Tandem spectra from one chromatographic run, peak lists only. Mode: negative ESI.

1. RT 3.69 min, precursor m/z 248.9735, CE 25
112.984 (1)
248.973 (100)

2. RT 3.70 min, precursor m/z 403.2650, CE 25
111.852 (19)
115.115 (20)
136.166 (17)
329.349 (18)
403.262 (100)

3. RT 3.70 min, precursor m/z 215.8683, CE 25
113.028 (5)
125.872 (100)
157.862 (47)

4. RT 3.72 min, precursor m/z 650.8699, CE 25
92.009 (38)
116.003 (33)
159.199 (34)
164.029 (32)
173.011 (30)
174.955 (55)
242.943 (100)
580.988 (100)
581.070 (48)

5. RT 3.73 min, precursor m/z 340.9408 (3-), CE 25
87.023 (20)
97.475 (19)
97.480 (37)
115.919 (43)
158.975 (71)
178.352 (20)
189.405 (23)
203.555 (22)
222.841 (100)
292.292 (21)
297.243 (85)
695.047 (23)
720.063 (22)

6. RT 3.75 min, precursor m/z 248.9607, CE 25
112.984 (100)

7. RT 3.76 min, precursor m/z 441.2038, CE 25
99.887 (11)
174.955 (30)
286.293 (15)
304.913 (32)
441.202 (100)

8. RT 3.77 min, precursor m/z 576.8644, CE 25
89.150 (77)
93.829 (73)
185.684 (81)
304.913 (100)
436.755 (83)
464.695 (70)

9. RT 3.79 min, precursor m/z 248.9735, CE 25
112.984 (1)
248.973 (100)

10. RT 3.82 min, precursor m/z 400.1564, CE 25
99.925 (83)
100.932 (21)
115.919 (65)
116.927 (33)
144.923 (37)
151.200 (16)
355.158 (100)
361.129 (23)

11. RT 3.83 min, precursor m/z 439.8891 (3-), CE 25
97.479 (62)
153.457 (28)
173.408 (26)
174.665 (26)
197.293 (27)
235.926 (100)
644.656 (35)
851.967 (31)

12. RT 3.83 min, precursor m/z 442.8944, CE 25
93.973 (33)
97.481 (36)
102.955 (100)
134.821 (29)
170.251 (32)
398.540 (33)

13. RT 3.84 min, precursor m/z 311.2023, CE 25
80.072 (5)
146.960 (11)
149.097 (8)
174.955 (100)
311.199 (65)

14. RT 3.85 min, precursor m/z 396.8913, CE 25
90.932 (30)
92.862 (13)
102.932 (22)
110.033 (14)
146.923 (92)
192.928 (100)
237.727 (14)
391.068 (12)

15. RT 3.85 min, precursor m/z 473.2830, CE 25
97.477 (19)
97.483 (6)
106.494 (6)
326.816 (7)
358.099 (7)
473.282 (100)

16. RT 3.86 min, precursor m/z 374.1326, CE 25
99.924 (7)
116.927 (3)
118.899 (14)
135.902 (11)
242.293 (3)
338.156 (35)
374.132 (100)

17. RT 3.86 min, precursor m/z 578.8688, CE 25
102.955 (100)
118.060 (72)
141.129 (81)
420.405 (70)

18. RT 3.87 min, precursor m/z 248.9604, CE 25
112.984 (100)

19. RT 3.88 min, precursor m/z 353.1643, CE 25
97.929 (8)
114.933 (34)
128.844 (5)
137.112 (6)
336.332 (5)
353.164 (100)

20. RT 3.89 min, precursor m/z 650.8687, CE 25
174.955 (91)
242.943 (100)
310.930 (38)
366.807 (17)
381.889 (18)
395.004 (19)
496.449 (17)

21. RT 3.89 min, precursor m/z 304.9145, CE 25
101.108 (4)
146.960 (15)
174.955 (100)
304.913 (6)

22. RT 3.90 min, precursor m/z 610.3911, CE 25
82.009 (4)
116.927 (18)
122.088 (4)
147.969 (4)
241.847 (5)
355.158 (100)
607.741 (6)

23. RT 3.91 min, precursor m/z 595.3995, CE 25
99.924 (14)
102.894 (8)
255.234 (8)
338.156 (30)
339.158 (44)
431.245 (8)
451.522 (7)
505.907 (8)
595.398 (100)

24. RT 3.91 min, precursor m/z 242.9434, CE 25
126.080 (2)
146.960 (31)
174.955 (100)
184.080 (2)
225.150 (5)

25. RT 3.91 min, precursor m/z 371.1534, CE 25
115.920 (12)
166.924 (12)
338.252 (7)
339.166 (31)
371.153 (100)

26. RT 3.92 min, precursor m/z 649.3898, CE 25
88.871 (28)
114.037 (35)
155.082 (30)
178.088 (27)
211.124 (26)
229.134 (31)
255.114 (100)
272.829 (28)
320.230 (30)
336.762 (27)
369.893 (34)

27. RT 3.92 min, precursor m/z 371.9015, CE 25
102.956 (43)
235.926 (100)
245.180 (34)

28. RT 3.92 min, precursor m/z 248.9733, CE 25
112.984 (2)
248.973 (100)

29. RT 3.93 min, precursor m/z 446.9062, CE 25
146.961 (6)
174.955 (100)
242.944 (37)
310.872 (6)

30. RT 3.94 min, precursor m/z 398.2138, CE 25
115.919 (39)
151.840 (29)
327.273 (28)
358.181 (100)

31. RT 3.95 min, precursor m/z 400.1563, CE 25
99.924 (93)
100.932 (25)
115.919 (89)
116.927 (23)
143.931 (7)
144.923 (35)
355.159 (100)

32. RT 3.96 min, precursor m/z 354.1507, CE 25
97.930 (54)
99.924 (22)
116.928 (14)
336.142 (14)
345.954 (11)
354.149 (100)

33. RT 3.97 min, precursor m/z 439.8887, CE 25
82.775 (26)
97.476 (32)
197.169 (28)
215.356 (23)
235.926 (100)
246.514 (27)
313.410 (31)
399.739 (26)

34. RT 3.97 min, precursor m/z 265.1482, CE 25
97.477 (19)
101.768 (6)
115.190 (7)
131.532 (6)
137.693 (7)
180.499 (7)
202.526 (6)
219.845 (9)
265.148 (100)

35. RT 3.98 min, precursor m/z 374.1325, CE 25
99.924 (10)
115.919 (4)
116.927 (4)
118.898 (13)
135.901 (5)
338.156 (36)
374.132 (100)

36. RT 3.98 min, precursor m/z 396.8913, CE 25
95.977 (10)
98.080 (10)
102.932 (15)
146.923 (80)
178.123 (13)
192.929 (100)

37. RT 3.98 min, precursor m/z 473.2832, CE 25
97.478 (11)
123.348 (7)
124.779 (5)
129.336 (6)
240.142 (6)
346.168 (6)
473.282 (100)

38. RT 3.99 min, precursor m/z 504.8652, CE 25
114.891 (41)
164.927 (95)
174.955 (100)
232.914 (59)

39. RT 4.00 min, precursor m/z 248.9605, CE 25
112.984 (100)

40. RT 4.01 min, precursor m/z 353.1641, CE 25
114.933 (45)
137.087 (21)
146.939 (21)
218.867 (22)
353.165 (100)

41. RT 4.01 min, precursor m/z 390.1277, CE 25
81.737 (39)
87.548 (41)
97.476 (100)
97.481 (51)
322.812 (49)
355.157 (56)

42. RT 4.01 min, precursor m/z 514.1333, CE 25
97.479 (100)
119.796 (38)
128.046 (37)
484.529 (45)

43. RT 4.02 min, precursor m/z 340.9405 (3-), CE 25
75.007 (17)
97.480 (24)
120.389 (21)
144.930 (20)
165.976 (19)
222.840 (71)
297.244 (100)
727.709 (23)

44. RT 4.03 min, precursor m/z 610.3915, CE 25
79.976 (54)
97.480 (100)
127.086 (49)
168.535 (46)
496.919 (49)

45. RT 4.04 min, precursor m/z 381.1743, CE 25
99.924 (9)
100.932 (3)
105.903 (2)
115.919 (4)
116.927 (30)
138.838 (2)
139.990 (2)
176.910 (3)
244.898 (4)
337.184 (5)
369.170 (3)
381.174 (100)

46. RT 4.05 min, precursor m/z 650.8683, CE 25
174.956 (70)
229.028 (26)
242.943 (100)
310.929 (27)
339.302 (31)
439.856 (31)
467.795 (31)

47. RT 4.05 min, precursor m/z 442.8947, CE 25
100.898 (33)
102.955 (100)
158.976 (44)
191.126 (39)
224.003 (41)
433.329 (38)

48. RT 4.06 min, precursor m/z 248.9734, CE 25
112.984 (1)
248.973 (100)

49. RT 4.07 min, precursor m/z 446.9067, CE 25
108.068 (7)
174.955 (100)
203.071 (6)
225.147 (6)
238.010 (7)
242.944 (45)
264.301 (6)

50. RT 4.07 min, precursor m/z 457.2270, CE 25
100.932 (30)
115.919 (100)
116.927 (12)
174.955 (19)
402.906 (13)

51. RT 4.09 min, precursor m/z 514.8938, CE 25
97.877 (17)
153.990 (15)
163.844 (15)
174.956 (100)
181.006 (15)
182.021 (16)
182.223 (14)
201.180 (17)
203.005 (13)
213.996 (16)
231.819 (19)
242.944 (64)
340.973 (14)
417.302 (15)
443.336 (16)
501.346 (17)

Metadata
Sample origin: Homo sapiens
Instrument: Thermo Q Exactive Orbitrap
Run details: blank injection
Strain: RCC4
Extract: methanol-chloroform lipid extraction
Medium: DMEM with 10% fetal bovine serum
Method: negative ion mode
Genotype: control shRNA (shNC)
Material: renal cancer cells
Title: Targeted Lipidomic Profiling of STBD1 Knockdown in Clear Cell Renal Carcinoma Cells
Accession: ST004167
